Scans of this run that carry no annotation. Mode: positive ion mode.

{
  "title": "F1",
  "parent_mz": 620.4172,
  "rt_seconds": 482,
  "mz_array": [100.111,102.066,111.072,114.090,117.090,118.067,124.080,128.106,131.069,133.085,134.088,142.086,143.088,144.076,146.093,155.098,156.102,166.090,168.107,177.112,188.104,190.119,210.115,210.148,217.137,221.138,231.152,255.170,259.148,269.186,372.230,386.247,387.249,390.187,499.331,500.335],
  "intensity_array": [260,742,57,563,155,137,559,103,64,899,58,999,57,158,243,163,137,145,106,308,93,48,43,66,66,80,74,60,106,106,218,212,47,56,134,54]
}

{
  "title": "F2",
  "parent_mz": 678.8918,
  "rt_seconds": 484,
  "mz_array": [102.066,117.090,124.080,131.070,133.085,134.088,144.076,146.093,155.098,166.090,168.107,177.112,188.103,190.120,193.111,198.222,199.125,210.116,213.160,216.231,221.138,232.129,243.151,254.143,265.164,312.228,313.231,326.243,327.247,328.249,342.201,439.327,440.330,441.334,553.414,554.419],
  "intensity_array": [502,187,596,80,999,63,173,344,193,175,187,460,131,83,51,122,136,85,69,138,175,69,75,87,81,101,96,432,404,100,51,140,271,87,96,44]
}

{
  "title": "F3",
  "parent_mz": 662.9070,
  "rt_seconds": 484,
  "mz_array": [99.079,102.066,113.058,115.075,117.090,124.080,131.069,133.085,134.088,144.076,146.093,155.098,166.090,168.107,175.096,177.112,188.103,190.120,193.111,198.221,199.125,210.116,216.232,221.138,232.129,243.151,254.142,265.165,309.191,312.228,328.186,342.201,343.199,425.311,441.269],
  "intensity_array": [46,553,37,45,203,529,85,999,66,138,362,197,127,154,56,510,143,96,37,42,127,87,80,195,73,52,54,68,30,81,45,32,49,50,33]
}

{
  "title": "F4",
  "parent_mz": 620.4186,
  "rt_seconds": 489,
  "mz_array": [99.079,100.111,102.066,111.072,113.058,114.090,115.075,117.090,120.080,124.080,131.068,133.085,134.088,142.086,144.076,146.093,155.099,159.101,166.089,168.107,175.095,177.112,188.103,190.118,199.125,199.180,210.117,221.138,227.174,233.164,245.185,261.160,372.231,374.243,618.423],
  "intensity_array": [48,36,919,42,34,31,47,162,93,631,74,999,77,96,107,270,173,30,86,120,34,333,47,41,52,75,35,61,131,66,33,57,61,61,54]
}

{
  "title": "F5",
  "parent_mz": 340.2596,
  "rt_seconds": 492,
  "mz_array": [100.111,101.114,105.069,114.090,128.106,142.086,150.129,154.122,157.137,166.086,182.118,185.165,196.133,199.181,210.149,213.159,227.175,235.180,326.243,340.260],
  "intensity_array": [999,51,171,327,34,53,111,43,200,35,45,193,163,153,172,133,172,106,174,286]
}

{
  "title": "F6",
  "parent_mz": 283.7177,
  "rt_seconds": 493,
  "mz_array": [100.111,101.114,114.090,142.084,150.129,154.121,157.137,182.119,185.164,196.134,199.179,210.150,211.153,213.161,227.174],
  "intensity_array": [999,61,256,51,257,43,183,41,222,80,116,117,30,166,91]
}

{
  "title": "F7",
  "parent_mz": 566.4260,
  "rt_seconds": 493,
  "mz_array": [100.111,102.066,111.072,115.074,117.090,124.079,131.070,133.085,134.089,142.086,144.077,146.093,155.098,156.101,159.092,166.088,168.107,177.112,185.165,188.103,196.133,210.149,211.153,213.159,221.139,227.177,326.244,327.246,340.259,341.262,439.329,453.343,454.345,563.377,564.381,566.427],
  "intensity_array": [83,901,95,61,153,647,54,999,72,149,127,268,178,66,81,73,92,328,125,53,250,638,108,216,51,60,664,137,244,53,50,206,60,238,74,295]
}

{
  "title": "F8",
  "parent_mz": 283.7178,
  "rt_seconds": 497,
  "mz_array": [100.110,104.048,114.091,115.053,117.068,118.066,146.060,150.129,174.055,175.058,185.165,188.071,189.078,190.082,203.085,204.090,205.100,213.160,220.112,221.115,230.096,231.098,248.107,249.110,250.112,280.133,281.137],
  "intensity_array": [197,85,40,50,189,51,67,91,333,46,34,68,469,95,83,31,88,45,418,79,56,36,999,302,31,340,109]
}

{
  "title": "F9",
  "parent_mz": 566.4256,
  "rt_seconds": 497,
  "mz_array": [99.079,100.111,102.066,103.071,111.072,113.058,115.075,117.089,124.080,131.069,133.085,134.089,142.086,144.076,146.093,155.099,156.100,157.121,166.089,168.107,177.112,185.165,188.103,196.134,210.116,210.148,211.150,212.133,213.160,221.138,232.129,326.243,327.246,439.329,453.342,566.428],
  "intensity_array": [68,64,850,32,48,44,50,112,566,49,999,37,82,203,300,146,52,35,139,100,300,51,85,80,96,359,39,42,81,94,41,370,94,89,36,150]
}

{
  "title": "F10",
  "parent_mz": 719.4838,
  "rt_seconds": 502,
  "mz_array": [100.111,102.066,114.090,117.090,118.067,124.079,130.085,133.085,142.085,144.076,146.093,159.092,160.095,166.089,177.112,188.103,196.133,210.149,217.137,245.132,259.148,358.216,359.218,360.216,372.231,373.234,388.165,471.299,472.303,485.315,486.318,598.399,599.402],
  "intensity_array": [34,101,60,34,221,118,55,222,101,45,71,293,35,58,94,34,85,159,221,247,47,999,190,40,161,34,59,191,51,288,75,133,50]
}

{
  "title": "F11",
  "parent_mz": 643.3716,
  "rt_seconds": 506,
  "mz_array": [99.080,100.110,102.066,115.074,117.090,124.080,129.100,131.070,133.085,134.089,142.087,144.076,146.093,155.098,156.101,166.090,168.107,175.096,177.112,178.114,188.103,190.120,199.124,210.116,221.138,232.130,243.151,265.164,300.193,309.192,326.243,328.186,329.183,340.259,354.274,427.254],
  "intensity_array": [71,49,536,41,159,479,43,54,999,54,38,148,339,149,36,169,176,50,457,35,131,83,126,49,167,75,53,68,54,33,41,118,37,74,39,55]
}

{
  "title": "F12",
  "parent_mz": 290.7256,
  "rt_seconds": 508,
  "mz_array": [100.111,101.114,114.091,128.106,149.108,157.137,177.102,185.164,199.181,205.097,210.149,213.160,227.176,288.291],
  "intensity_array": [999,68,75,62,33,142,50,45,49,34,55,46,64,31]
}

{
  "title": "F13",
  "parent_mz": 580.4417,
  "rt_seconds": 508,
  "mz_array": [99.079,100.111,102.066,111.071,114.090,115.074,117.090,124.080,129.102,131.069,133.085,142.086,144.076,146.093,155.098,156.102,166.090,168.107,177.112,185.165,196.133,199.179,210.149,211.150,213.160,221.137,224.166,227.175,232.129,340.260,341.264,354.276,453.344,467.359,468.362,580.442],
  "intensity_array": [74,499,743,70,38,55,128,570,99,42,999,64,137,292,136,56,99,150,300,50,41,57,712,76,84,82,57,93,38,663,116,87,89,156,37,243]
}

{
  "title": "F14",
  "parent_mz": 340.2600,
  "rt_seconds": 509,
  "mz_array": [100.075,100.111,101.114,105.068,114.090,128.070,128.105,129.103,137.022,185.164,199.179,213.161,227.172,340.258],
  "intensity_array": [50,999,91,61,108,31,40,37,33,140,76,33,40,34]
}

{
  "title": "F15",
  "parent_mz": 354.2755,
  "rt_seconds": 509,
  "mz_array": [100.111,101.114,105.069,114.090,128.106,157.137,185.165,199.181,210.149,213.159,227.175,340.260,341.262],
  "intensity_array": [999,93,55,93,35,192,41,59,73,42,58,179,37]
}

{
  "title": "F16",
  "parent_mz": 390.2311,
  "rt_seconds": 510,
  "mz_array": [105.069,114.090,142.085,150.129,182.117,185.165,196.133,197.137,213.160,214.163,220.167,227.175,235.180,255.171,276.709,277.211,326.243,327.246],
  "intensity_array": [34,402,263,327,31,267,492,48,333,35,694,39,196,38,283,76,999,150]
}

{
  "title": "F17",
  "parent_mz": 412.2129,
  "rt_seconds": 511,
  "mz_array": [95.083,100.111,110.070,111.079,114.089,118.067,119.072,126.091,127.076,128.106,130.064,142.086,151.085,156.074,156.103,165.103,170.058,185.165,193.098,196.135,213.161,214.164,221.157,228.105,235.181,236.153,264.125,264.153,270.217,271.221,292.695,358.214,359.217,361.217,409.293,412.212],
  "intensity_array": [251,427,132,155,303,999,155,175,146,200,887,469,391,191,121,757,249,343,209,308,494,150,115,310,225,707,128,135,438,128,500,653,290,155,429,200]
}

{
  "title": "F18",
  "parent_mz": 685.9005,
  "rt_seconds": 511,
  "mz_array": [99.079,102.066,115.073,117.090,124.080,131.069,133.085,134.089,144.077,146.093,155.099,157.122,166.090,168.107,175.096,177.112,188.104,190.120,199.126,210.116,221.138,232.131,254.143,265.165,326.244,327.246,333.253,340.259,370.233,439.328,453.344,566.428,681.854,682.356,682.857,683.361],
  "intensity_array": [140,344,60,191,417,66,999,64,160,307,153,126,141,112,52,492,99,73,93,129,182,75,66,52,285,49,51,151,64,99,174,66,291,192,128,47]
}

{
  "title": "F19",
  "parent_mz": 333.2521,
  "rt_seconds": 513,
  "mz_array": [114.091,129.101,130.106,142.085,150.129,164.127,182.117,185.165,186.169,196.134,213.161,214.161,220.168,221.168,227.177,255.166,264.102,274.090,276.709,277.211,277.724,317.076,317.111,318.079,326.242,326.314,327.245,328.253,333.253],
  "intensity_array": [316,87,34,280,270,54,39,152,31,225,151,40,999,79,37,31,62,37,261,81,31,194,35,65,679,43,202,41,43]
}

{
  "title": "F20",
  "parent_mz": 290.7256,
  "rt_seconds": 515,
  "mz_array": [95.084,99.079,100.111,101.114,103.051,105.068,106.072,109.100,114.091,122.095,129.102,150.130,157.137,163.123,168.101,173.111,177.104,185.164,191.117,191.143,192.122,205.097,210.147,213.160,227.177,236.137,288.233],
  "intensity_array": [72,61,739,34,44,999,94,35,65,120,37,63,59,52,93,40,46,93,382,34,79,115,65,81,35,49,31]
}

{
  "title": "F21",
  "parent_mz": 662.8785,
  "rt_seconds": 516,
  "mz_array": [99.079,102.066,111.072,113.058,115.074,117.090,124.080,129.101,131.069,133.085,134.089,144.076,146.093,155.099,157.123,166.090,168.106,175.097,177.112,178.115,188.103,190.119,199.124,210.116,212.133,221.138,225.123,232.129,243.150,254.143,265.165,328.223,342.202,356.217,455.285,456.290],
  "intensity_array": [139,554,40,38,76,224,576,51,92,999,55,171,373,219,95,167,174,61,522,41,161,65,116,90,60,205,59,78,66,51,64,61,84,123,104,40]
}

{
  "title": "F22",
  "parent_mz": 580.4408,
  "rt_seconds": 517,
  "mz_array": [99.079,102.066,111.071,113.058,115.074,117.090,124.080,131.069,133.085,134.088,144.076,146.093,155.099,166.090,168.107,175.095,177.112,178.115,188.102,190.120,199.127,210.116,221.137,224.164,232.130,235.793,254.141,326.243],
  "intensity_array": [87,762,64,54,73,121,667,56,999,61,205,321,121,123,97,37,377,39,110,37,33,71,65,43,30,30,41,43]
}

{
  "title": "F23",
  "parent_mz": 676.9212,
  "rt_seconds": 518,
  "mz_array": [99.079,102.066,115.074,117.090,124.079,131.069,133.085,134.089,144.076,146.093,155.098,157.122,166.090,168.107,177.112,187.108,188.103,190.120,199.125,210.116,212.133,221.138,232.129,243.152,253.154,254.145,265.165,271.165,326.244,329.182,342.239,370.233,371.235,483.317,484.318,596.404],
  "intensity_array": [86,490,82,178,541,71,999,53,165,361,199,75,192,198,475,97,133,111,132,91,67,183,71,74,162,56,66,130,88,222,88,317,82,240,62,73]
}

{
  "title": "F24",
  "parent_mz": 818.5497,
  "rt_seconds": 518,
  "mz_array": [102.067,118.068,124.080,133.085,142.085,146.092,177.113,196.133,197.137,217.137,227.174,245.132,358.216,359.219,360.216,471.300,472.302,473.301,584.383,585.386,697.466],
  "intensity_array": [32,105,53,113,53,35,36,241,31,159,40,248,999,218,54,536,132,37,203,54,50]
}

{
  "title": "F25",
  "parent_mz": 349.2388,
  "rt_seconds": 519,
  "mz_array": [100.111,101.114,105.068,114.090,130.065,150.130,157.137,196.132,199.180,210.149,213.160,227.176,249.195,290.726,326.244,327.248,340.257],
  "intensity_array": [999,37,66,42,37,78,41,47,32,94,73,175,132,60,253,41,94]
}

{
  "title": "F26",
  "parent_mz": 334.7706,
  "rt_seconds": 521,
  "mz_array": [95.084,101.106,106.897,107.084,109.100,129.101,130.085,143.121,147.113,148.116,187.178,193.101,197.166,199.121,207.113,213.157,222.162,223.136,240.184,242.181,243.185,249.222,257.201,258.180,268.176,268.740,275.210,290.732,302.338,317.075,321.275,325.760,326.264,326.770,332.297,334.771],
  "intensity_array": [207,115,86,150,130,999,302,112,369,72,92,69,66,69,89,115,115,66,86,72,118,69,69,158,81,83,328,83,75,78,69,348,75,109,86,567]
}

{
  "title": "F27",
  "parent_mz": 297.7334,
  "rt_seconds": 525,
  "mz_array": [97.100,100.111,101.115,105.068,109.098,114.090,122.096,128.106,157.137,164.145,185.164,191.085,196.134,199.180,210.149,224.112,224.164,227.175,269.131],
  "intensity_array": [31,999,47,58,44,103,44,87,33,113,42,45,42,57,36,52,32,67,42]
}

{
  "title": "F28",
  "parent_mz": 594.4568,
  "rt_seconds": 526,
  "mz_array": [99.079,100.111,102.066,111.072,113.059,115.073,117.090,124.079,129.101,131.069,133.085,134.089,144.076,146.093,155.098,157.121,159.102,166.090,168.106,177.112,188.103,190.121,199.125,210.148,211.108,221.138,224.164,225.169,232.131,243.181,328.188,340.260,354.274,467.361,594.458],
  "intensity_array": [82,153,566,75,49,61,147,519,125,43,999,40,144,237,153,51,36,151,99,316,70,49,38,76,34,75,127,34,37,31,49,94,48,35,75]
}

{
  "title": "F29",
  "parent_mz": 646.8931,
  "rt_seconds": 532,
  "mz_array": [99.079,102.066,115.075,117.090,120.080,124.080,131.069,133.085,134.089,144.076,146.093,155.098,157.122,159.092,166.090,168.107,175.098,177.112,188.103,190.120,199.125,210.116,221.139,232.130,243.151,263.140,265.165,285.123,302.149,317.150,328.188,342.203,349.154,388.166,441.269,535.235],
  "intensity_array": [89,539,63,156,55,528,50,999,61,159,374,260,79,92,137,158,59,477,88,109,145,66,158,68,56,52,71,59,80,65,53,68,72,64,56,42]
}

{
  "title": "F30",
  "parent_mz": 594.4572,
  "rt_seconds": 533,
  "mz_array": [95.084,99.079,102.066,111.072,113.058,115.074,117.090,123.116,124.080,129.102,131.069,133.085,134.088,144.077,146.093,149.084,155.099,159.101,166.090,168.107,177.112,188.103,190.119,210.115,221.138,224.166],
  "intensity_array": [46,91,817,45,40,85,112,49,679,43,58,999,38,151,330,47,139,50,189,110,302,81,53,75,82,40]
}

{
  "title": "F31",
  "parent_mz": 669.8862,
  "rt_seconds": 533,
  "mz_array": [102.066,124.079,129.101,133.085,146.093,157.097,172.133,177.112,182.117,187.108,200.128,239.139,240.142,253.155,257.150,270.181,271.165,310.212,328.223,329.182,329.225,356.218,357.221,370.234,460.222,469.302,470.306,492.284,541.818,570.329,570.830,571.331,582.385,660.882,661.386,669.889],
  "intensity_array": [47,61,233,89,36,36,116,57,93,69,216,241,37,96,135,67,57,56,350,93,66,999,166,127,73,637,151,38,35,210,133,62,66,66,51,94]
}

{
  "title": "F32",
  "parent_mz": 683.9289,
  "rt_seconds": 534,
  "mz_array": [102.066,124.079,129.101,133.085,143.117,146.093,172.134,177.112,182.118,200.128,201.124,239.138,253.154,267.170,271.165,272.164,328.223,329.182,342.239,343.197,356.217,370.233,371.237,384.250,456.281,469.302,483.317,484.321,497.333,581.318,584.372,596.403,680.877,681.377,681.877,682.375],
  "intensity_array": [159,188,111,322,106,131,123,137,114,197,265,101,491,100,359,92,135,145,258,482,298,999,219,226,137,169,505,151,116,143,92,190,376,261,196,116]
}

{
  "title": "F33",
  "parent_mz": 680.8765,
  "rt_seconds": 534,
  "mz_array": [102.066,124.080,129.102,133.085,143.117,146.093,172.133,177.112,182.117,200.128,201.123,239.139,253.155,267.170,271.165,285.181,328.223,329.181,342.239,343.197,344.200,356.218,370.233,371.236,384.249,456.281,469.302,470.303,483.317,484.320,497.335,581.321,596.401,637.841,670.411,680.876],
  "intensity_array": [147,249,136,471,99,191,134,193,94,213,313,97,610,119,337,90,167,196,284,509,109,386,999,212,224,174,197,92,609,182,141,161,187,94,97,494]
}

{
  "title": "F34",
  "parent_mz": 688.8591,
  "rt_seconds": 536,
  "mz_array": [99.079,102.066,117.090,124.079,133.085,144.077,146.093,155.098,166.090,168.107,177.112,188.103,199.125,201.123,210.115,221.138,253.155,265.164,267.171,271.165,285.124,302.149,326.244,329.181,340.260,342.238,343.197,344.201,370.234,371.237,384.249,388.165,483.317,484.321,497.334,688.863],
  "intensity_array": [107,486,479,490,999,238,379,188,132,192,533,140,106,201,101,197,218,108,156,101,100,136,152,133,120,172,221,102,447,228,270,171,240,164,105,595]
}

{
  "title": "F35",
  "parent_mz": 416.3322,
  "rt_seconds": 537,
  "mz_array": [95.084,100.111,109.099,118.068,119.084,120.090,123.115,135.081,142.086,149.023,166.116,191.118,196.134,219.113,235.180,236.154,243.162,245.132,249.196,292.696,293.198,299.703,340.260,354.274,356.244,356.748,358.216,359.220,389.807,390.306,398.815,399.319,407.327,407.827,408.329,416.332],
  "intensity_array": [96,616,104,80,795,77,91,83,70,56,60,202,79,270,90,507,63,113,154,529,166,102,76,62,271,143,348,70,152,96,134,72,999,511,100,852]
}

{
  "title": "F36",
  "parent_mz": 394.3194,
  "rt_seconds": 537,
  "mz_array": [100.111,109.099,114.090,129.100,130.064,144.080,149.024,150.057,165.102,195.063,196.067,223.094,224.096,224.164,248.199,281.100,282.102,289.081,309.131,310.134,311.134,311.751,368.291,376.800,385.313,385.818,386.306,394.318],
  "intensity_array": [413,30,35,34,66,48,34,40,72,631,76,547,67,40,67,600,105,30,999,162,32,49,81,30,47,40,40,143]
}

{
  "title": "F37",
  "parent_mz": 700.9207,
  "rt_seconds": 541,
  "mz_array": [99.079,102.066,115.074,117.090,124.080,131.070,133.085,134.090,144.076,146.093,155.098,157.122,166.090,168.107,175.133,177.112,188.103,190.121,199.125,201.121,210.117,221.138,232.129,243.152,253.153,254.144,265.167,271.165,326.244,340.261,342.237,343.198,370.234,483.317,490.267,698.882],
  "intensity_array": [224,449,134,336,456,93,999,61,204,307,208,195,224,175,62,515,145,86,113,57,105,173,97,116,98,53,93,64,62,103,70,88,144,126,53,63]
}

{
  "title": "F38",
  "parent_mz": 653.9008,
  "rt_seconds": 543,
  "mz_array": [99.079,102.066,111.072,113.058,115.075,117.090,119.085,124.080,131.070,133.085,134.088,144.076,146.093,155.099,157.122,166.090,168.106,175.095,177.112,178.115,188.103,190.120,199.125,207.786,210.117,212.133,221.138,232.129,243.151,254.143,265.164,276.156,287.170,309.190,356.218],
  "intensity_array": [174,526,42,42,75,195,39,565,93,999,60,190,380,220,141,184,179,49,553,35,145,84,150,34,93,56,191,76,67,63,66,47,33,32,48]
}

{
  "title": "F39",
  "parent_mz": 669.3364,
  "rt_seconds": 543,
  "mz_array": [99.079,100.110,102.066,111.070,113.058,115.074,117.090,119.085,124.080,129.101,131.069,133.085,134.088,144.076,146.093,155.098,157.122,166.090,168.107,175.096,177.112,178.116,188.103,190.120,199.093,199.125,210.117,221.139,232.129,238.252,239.138,256.263,326.243,328.224,356.219,437.193],
  "intensity_array": [133,67,685,30,77,95,176,102,556,44,92,999,67,197,353,176,80,236,140,46,418,33,119,82,32,71,58,110,34,107,52,183,65,30,68,41]
}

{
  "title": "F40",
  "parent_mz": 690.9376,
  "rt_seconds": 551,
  "mz_array": [102.066,117.090,124.080,133.085,143.118,144.077,146.093,155.099,166.091,168.107,175.133,177.113,199.125,201.123,221.139,253.154,267.170,268.173,285.181,298.175,340.259,343.198,344.201,356.255,370.234,384.249,385.251,456.280,483.318,497.333,498.337,584.372,610.416,687.883,688.384,689.381],
  "intensity_array": [382,481,299,713,156,95,239,112,116,117,96,376,96,401,132,219,510,98,347,100,99,559,127,283,289,999,202,166,164,643,209,113,183,170,194,97]
}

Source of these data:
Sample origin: Photorhabdus or Xenorhabdus
Instrument: impact
Preparation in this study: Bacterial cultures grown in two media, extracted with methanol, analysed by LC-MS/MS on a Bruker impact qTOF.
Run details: method: Bruker impact qTOF LC-MS/MS; extract: methanol; material: bacterial culture extract
Title: PhotoXeno Thai screen
Tags: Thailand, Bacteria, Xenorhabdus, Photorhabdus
